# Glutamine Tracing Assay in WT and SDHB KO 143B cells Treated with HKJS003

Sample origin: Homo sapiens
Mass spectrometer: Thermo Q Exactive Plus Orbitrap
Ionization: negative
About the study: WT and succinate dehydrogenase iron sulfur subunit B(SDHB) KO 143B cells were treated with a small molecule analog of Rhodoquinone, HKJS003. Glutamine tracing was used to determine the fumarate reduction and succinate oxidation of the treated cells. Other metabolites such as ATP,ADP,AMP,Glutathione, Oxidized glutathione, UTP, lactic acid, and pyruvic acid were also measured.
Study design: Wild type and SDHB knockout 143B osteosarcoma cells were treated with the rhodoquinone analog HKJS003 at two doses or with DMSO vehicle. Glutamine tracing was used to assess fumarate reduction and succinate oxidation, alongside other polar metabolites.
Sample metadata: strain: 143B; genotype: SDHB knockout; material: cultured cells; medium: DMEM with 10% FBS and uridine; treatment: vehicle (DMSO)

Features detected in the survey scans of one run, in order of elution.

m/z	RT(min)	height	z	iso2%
131.043	11.20	7.6e4	-	-
239.069	11.20	6.1e4	-	-
137.054	11.20	6.0e4	-	-
222.078	11.20	5.6e4	-	-
240.100	11.20	5.4e4	-	-
249.090	11.20	5.3e4	-	-
221.068	11.20	5.2e4	-	-
604.071	11.20	6.3e4	1	-
251.968	11.22	8.7e4	-	-
482.975	11.24	4.1e5	-	-
481.978	11.24	1.5e5	-	-
99.044	11.24	6.6e4	-	-
169.086	11.24	5.7e4	-	-
141.066	11.27	7.3e4	-	-
139.014	11.27	6.8e4	-	-
266.116	11.27	5.3e4	-	-
117.020	11.29	2.0e5	-	-
79.029	11.29	8.7e4	-	-
119.035	11.29	7.8e4	-	-
80.010	11.29	6.9e4	-	-
90.027	11.29	6.7e4	-	-
122.071	11.29	5.9e4	-	-
129.030	11.29	5.5e4	-	-
133.065	11.29	5.1e4	-	-
88.003	11.32	6.0e4	-	-
97.028	11.32	5.8e4	-	-
369.000	11.34	1.7e5	-	-
254.914	11.34	9.7e4	-	-
198.917	11.36	5.6e4	-	-
131.081	11.39	2.7e5	-	-
164.115	11.39	7.2e4	-	-
212.057	11.41	9.4e4	-	-
115.029	11.41	9.3e4	-	-
201.089	11.41	7.9e4	-	-
252.101	11.41	6.7e4	-	-
155.070	11.41	6.5e4	-	-
130.094	11.41	6.4e4	-	-
174.012	11.41	6.4e4	-	-
195.041	11.41	6.2e4	-	-
196.928	11.41	5.8e4	-	-
